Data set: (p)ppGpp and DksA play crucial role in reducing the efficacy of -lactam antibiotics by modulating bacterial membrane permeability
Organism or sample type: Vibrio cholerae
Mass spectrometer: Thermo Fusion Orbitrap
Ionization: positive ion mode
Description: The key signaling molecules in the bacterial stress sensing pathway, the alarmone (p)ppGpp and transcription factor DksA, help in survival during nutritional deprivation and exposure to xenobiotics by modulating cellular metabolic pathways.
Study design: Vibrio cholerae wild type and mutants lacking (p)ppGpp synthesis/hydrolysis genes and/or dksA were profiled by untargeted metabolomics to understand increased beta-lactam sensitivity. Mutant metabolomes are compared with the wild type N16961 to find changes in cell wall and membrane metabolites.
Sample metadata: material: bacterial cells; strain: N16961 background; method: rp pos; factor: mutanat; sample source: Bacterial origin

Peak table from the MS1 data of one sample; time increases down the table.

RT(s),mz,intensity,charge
547,372.319,1.3e4,-
547,235.131,9.8e3,-
547,225.196,9.4e3,-
547,81.017,7.7e3,-
549,163.039,3.7e4,-
549,157.084,3.4e4,-
549,284.228,3.0e4,-
549,181.050,3.0e4,-
549,225.148,2.5e4,-
549,215.164,1.5e4,-
549,277.265,1.1e4,-
549,303.120,1.0e4,-
549,241.205,7.2e3,-
549,239.089,6.7e3,-
549,144.948,6.0e3,-
550,441.152,4.0e4,-
550,279.120,3.4e4,-
550,401.160,2.8e4,-
550,293.136,2.6e4,-
550,251.128,2.6e4,-
550,115.112,2.5e4,-
550,257.115,1.9e4,-
550,257.079,1.6e4,-
550,205.122,1.5e4,-
550,201.149,1.1e4,-
550,120.020,1.1e4,-
550,237.149,1.1e4,-
550,189.127,8.4e3,-
550,217.107,7.8e3,-
550,282.279,6.3e3,-
552,191.164,3.2e4,-
552,452.277,2.0e4,-
552,233.117,1.5e4,-
552,315.157,8.2e3,-
552,142.949,7.7e3,-
554,195.102,4.4e4,-
554,209.115,4.0e4,-
554,243.196,3.3e4,-
554,193.122,3.1e4,-
554,187.112,2.0e4,-
554,305.136,1.8e4,-
554,183.138,1.8e4,-
554,187.133,1.7e4,-
554,287.164,9.0e3,-
554,207.159,5.5e3,-
556,279.093,3.7e4,-
556,425.157,3.5e4,-
556,163.079,2.8e4,-
556,137.096,1.4e4,-
556,154.956,1.4e4,-
556,299.125,1.1e4,-
556,403.175,1.0e4,-
556,229.180,8.5e3,-
558,253.084,4.4e4,-
558,185.096,2.3e4,-
558,121.101,1.7e4,-
558,161.096,1.0e4,-
558,413.266,7.0e3,-
559,217.120,4.5e4,-
559,261.146,4.4e4,-
559,225.149,3.6e4,-
559,245.115,3.4e4,-
559,348.311,3.1e4,-
559,135.081,3.1e4,-
559,393.298,2.4e4,-
559,333.168,1.4e4,-
559,207.138,1.2e4,-
559,174.128,1.1e4,-
559,253.180,8.6e3,-
561,177.127,3.3e4,-
561,223.169,2.6e4,-
561,205.122,2.2e4,-
561,175.112,2.0e4,-
561,357.147,1.2e4,-
561,263.164,1.1e4,-
563,267.159,4.0e4,-
565,762.498,3.7e4,-
565,256.264,2.1e4,-
565,393.189,1.4e4,-
566,214.253,3.5e4,-
566,291.195,2.4e4,-
566,313.177,1.8e4,-
566,172.170,1.6e4,-
568,658.477,4.4e4,-
568,217.159,8.3e3,-
570,235.133,4.0e4,-
570,115.112,2.7e4,-
570,87.044,2.4e4,-
572,257.115,3.7e4,-
572,341.316,2.7e4,-
572,165.127,2.4e4,-
572,263.056,2.0e4,-
572,245.151,1.1e4,-
573,175.112,4.2e4,-
573,425.157,3.8e4,-
573,321.131,3.4e4,-
573,357.147,1.4e4,-
573,277.141,1.4e4,-
573,303.289,1.4e4,-
573,208.154,1.1e4,-
